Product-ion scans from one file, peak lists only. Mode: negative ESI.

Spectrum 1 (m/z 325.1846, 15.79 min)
mz,intensity
183.013,1
325.185,100

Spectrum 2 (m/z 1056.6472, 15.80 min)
mz,intensity
94.980,80
96.970,94
116.878,86
203.136,93
381.188,82
523.607,92
568.020,97
663.845,100

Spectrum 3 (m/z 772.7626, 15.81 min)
mz,intensity
78.959,12
96.970,63
123.891,7
154.168,7
176.936,41
194.947,43
216.930,11
266.078,7
406.982,7
420.825,9
424.795,49
442.808,100
460.818,83
478.829,88
522.776,15
540.784,16
573.473,10
576.808,30
583.064,9

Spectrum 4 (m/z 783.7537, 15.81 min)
mz,intensity
90.059,15
96.970,100
117.118,17
176.936,64
194.947,30
216.930,19
424.029,17
589.156,15
747.584,14

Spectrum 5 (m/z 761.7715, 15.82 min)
mz,intensity
77.078,11
81.889,11
96.970,100
135.956,14
176.936,67
194.947,72
222.226,16
269.263,15

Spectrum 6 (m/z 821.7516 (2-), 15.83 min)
mz,intensity
128.760,8
131.948,7
145.575,8
155.445,7
176.936,51
190.296,8
191.735,9
194.946,100
210.140,9
216.928,18
233.107,12
299.400,10
324.100,10
335.430,11
348.648,12
385.421,12
538.340,11
556.825,13
643.182,13
860.692,52
958.671,94
1485.122,14

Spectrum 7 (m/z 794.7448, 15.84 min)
mz,intensity
67.095,10
78.959,18
96.970,81
150.926,11
185.099,12
194.947,20
198.918,18
318.073,12
424.794,16
456.018,12
464.788,71
525.839,13
526.742,92
544.756,100
546.447,12
562.767,61
579.272,13
580.779,52
598.784,25
630.892,13
642.934,12
685.046,13
703.750,14
733.908,13

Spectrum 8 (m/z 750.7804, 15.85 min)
mz,intensity
96.970,52
176.937,12
190.065,7
194.947,52
216.929,31
318.876,12
402.816,9
420.826,61
438.837,29
456.847,100
699.066,7

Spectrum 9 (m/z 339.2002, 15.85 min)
mz,intensity
78.959,3
96.969,5
162.132,3
198.918,3
200.923,4
295.753,3
302.872,4
339.200,100

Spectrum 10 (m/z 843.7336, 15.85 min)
mz,intensity
78.959,17
96.969,100
194.947,23
198.917,32
216.929,29
245.792,17
465.535,22
539.054,18

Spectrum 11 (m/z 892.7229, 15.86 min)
mz,intensity
68.934,12
74.957,12
87.866,15
96.969,71
176.936,23
194.947,33
198.918,23
216.930,16
283.780,16
498.896,15
526.746,30
544.759,100
562.765,28
580.778,31
598.786,76
761.802,16

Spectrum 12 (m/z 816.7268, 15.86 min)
mz,intensity
63.974,13
78.959,24
96.969,100
269.265,17
498.222,17
566.738,30
584.749,27
602.759,22
620.773,20

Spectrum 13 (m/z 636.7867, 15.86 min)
mz,intensity
78.959,35
88.876,7
91.980,8
96.970,100
103.036,8
158.809,10
176.936,12
198.918,12
299.194,9
416.811,9
435.991,9
632.448,11

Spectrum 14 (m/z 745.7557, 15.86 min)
mz,intensity
96.969,100
117.143,12
176.936,17
194.946,19
198.917,13
216.928,16
239.226,11
416.848,15
512.212,13
618.351,13
678.561,15

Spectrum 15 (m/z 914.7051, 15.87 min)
mz,intensity
73.037,13
74.918,14
92.129,13
96.970,100
99.122,15
117.101,12
194.947,18
195.914,15
216.930,15
227.842,14
241.955,14
260.254,14
398.941,15
399.423,13
539.587,15
540.468,19
544.606,16
566.737,68
584.749,65
602.762,61
620.764,50
700.737,22

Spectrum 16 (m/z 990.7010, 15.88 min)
mz,intensity
71.041,22
74.888,17
96.970,50
176.936,22
194.947,30
198.919,23
225.849,29
225.871,20
285.162,21
544.755,43
562.762,34
580.774,25
598.787,100
829.514,26

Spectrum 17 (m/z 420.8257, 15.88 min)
mz,intensity
52.785,34
52.861,43
62.878,33
80.965,100
106.222,43
127.418,58
165.948,41
176.514,44
311.772,43

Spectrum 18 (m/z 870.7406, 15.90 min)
mz,intensity
60.917,20
63.899,19
81.106,19
96.970,96
176.936,40
194.948,51
216.928,27
442.807,46
460.817,97
478.829,100
576.807,88
577.713,26
717.775,24
718.826,26
774.582,25

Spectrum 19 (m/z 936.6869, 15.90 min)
mz,intensity
73.016,36
78.959,48
96.970,100
97.940,36
111.071,39
111.883,38
111.967,42
362.659,44
453.793,46
515.684,44
572.477,55
650.675,69
668.683,69
686.698,72

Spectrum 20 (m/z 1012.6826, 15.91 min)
mz,intensity
96.970,69
411.961,57
584.746,84
602.758,100
620.772,77

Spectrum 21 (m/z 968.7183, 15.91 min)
mz,intensity
96.866,13
96.926,17
96.969,27
114.963,17
176.935,20
194.946,63
228.859,17
431.973,17
442.806,19
478.825,18
516.529,18
576.807,100
781.135,16
854.140,18

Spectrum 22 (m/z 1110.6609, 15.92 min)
mz,intensity
79.018,70
192.206,78
301.948,86
538.339,100
646.695,83
748.937,95

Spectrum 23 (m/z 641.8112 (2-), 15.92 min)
mz,intensity
96.970,89
99.116,9
176.936,54
179.103,10
194.947,100
216.928,43
302.530,8
314.906,9
330.174,10
438.835,11
460.818,16
506.890,13
544.758,20
562.766,38
580.779,19
598.789,73
696.765,33
1080.123,12
1182.204,11
1268.844,13

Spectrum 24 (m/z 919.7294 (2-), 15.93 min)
mz,intensity
153.133,16
176.936,54
189.443,16
194.946,97
316.797,21
576.804,94
722.381,33
762.719,30
842.683,32
958.672,100
1090.513,30
1225.148,29
1517.749,26

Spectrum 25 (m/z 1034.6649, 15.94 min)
mz,intensity
73.102,54
550.393,65
557.177,60
615.734,62
668.686,71
686.700,99
722.722,100

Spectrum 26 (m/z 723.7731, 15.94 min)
mz,intensity
78.959,13
96.970,100
176.937,52
194.947,32
198.918,12
216.929,8
374.109,9
585.236,11

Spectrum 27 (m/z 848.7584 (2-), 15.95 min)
mz,intensity
135.263,4
169.741,5
173.538,5
194.947,32
276.632,6
277.727,5
307.933,5
314.908,6
336.889,7
393.573,6
420.826,14
438.836,36
456.846,100
479.951,7
503.399,7
554.822,25
718.753,27
816.719,28
1219.092,7

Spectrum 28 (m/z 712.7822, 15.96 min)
mz,intensity
77.058,8
78.959,18
96.970,100
176.936,57
194.946,74
343.230,11
349.892,11
405.882,12
517.505,12
654.355,11
672.793,11

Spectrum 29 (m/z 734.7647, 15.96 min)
mz,intensity
53.899,8
78.959,17
86.038,8
96.970,100
98.029,8
127.046,9
176.937,11
194.947,19
198.918,33
308.765,8
517.032,11

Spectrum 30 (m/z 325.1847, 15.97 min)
mz,intensity
100.966,1
183.012,1
291.039,1
325.185,100

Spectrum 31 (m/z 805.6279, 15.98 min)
mz,intensity
96.970,100
198.919,21
216.928,21
315.237,14
383.856,14
528.466,14

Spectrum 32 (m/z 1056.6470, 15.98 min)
mz,intensity
96.970,95
120.838,74
140.990,82
145.893,73
174.098,100
190.023,81
383.678,96
540.474,94
942.486,100

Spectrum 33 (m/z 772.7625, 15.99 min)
mz,intensity
62.911,8
78.959,11
96.970,66
130.892,8
160.864,8
176.936,40
194.947,52
200.144,8
216.928,18
295.843,9
318.876,15
424.796,35
442.806,96
460.818,60
478.830,100
483.882,10
522.772,17
540.784,31
558.794,18
576.805,15

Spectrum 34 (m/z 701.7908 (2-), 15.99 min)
mz,intensity
96.970,56
110.812,7
112.869,8
138.462,7
148.069,7
153.584,8
176.936,51
178.407,8
194.947,100
213.637,7
216.928,11
434.733,8
584.752,14
602.765,15
620.776,15
664.716,13
718.744,57

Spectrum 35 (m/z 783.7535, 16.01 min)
mz,intensity
78.959,16
92.083,13
96.970,100
139.112,12
176.936,18
194.949,23
198.919,15
216.928,26
233.108,14
527.604,16
657.740,13
748.823,15

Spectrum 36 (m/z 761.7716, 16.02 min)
mz,intensity
66.892,9
96.970,100
100.069,10
105.065,10
105.937,10
176.936,61
194.946,97
216.928,13
253.090,12
541.723,11

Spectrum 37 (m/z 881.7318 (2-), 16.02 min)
mz,intensity
122.077,13
176.936,26
194.946,91
198.919,18
216.928,19
847.367,21
980.649,100
1011.205,25
1054.458,27

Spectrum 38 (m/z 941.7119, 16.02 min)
mz,intensity
73.021,18
96.970,100
166.193,26
194.947,44
198.918,24
260.110,20
379.323,23
473.181,24
663.231,24
757.534,23

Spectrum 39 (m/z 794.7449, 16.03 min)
mz,intensity
78.959,26
96.970,100
97.927,11
145.864,12
176.935,24
194.947,13
198.918,24
413.068,13
418.051,13
442.807,28
464.787,62
526.746,51
544.758,65
562.768,58
580.774,27
721.513,13

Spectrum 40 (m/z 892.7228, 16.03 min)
mz,intensity
78.959,15
86.965,14
96.970,100
176.936,28
184.020,17
188.064,19
194.946,24
235.219,15
243.227,16
451.919,17
464.787,31
482.798,23
526.744,28
544.753,99
562.766,30
580.777,85
598.788,77
864.592,19

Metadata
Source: Homo sapiens
MS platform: Thermo Q Exactive Orbitrap
Study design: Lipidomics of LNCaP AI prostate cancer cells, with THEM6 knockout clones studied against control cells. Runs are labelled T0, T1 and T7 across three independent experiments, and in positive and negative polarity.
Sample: material: LNCaP AI cells; strain: LNCaP AI; extract: butanol-methanol (1:1); method: negative polarity, reversed-phase C18; chromatography: Reversed phase; Acquity CSH C18 (100 x 2.1mm, 1.7um)
Title: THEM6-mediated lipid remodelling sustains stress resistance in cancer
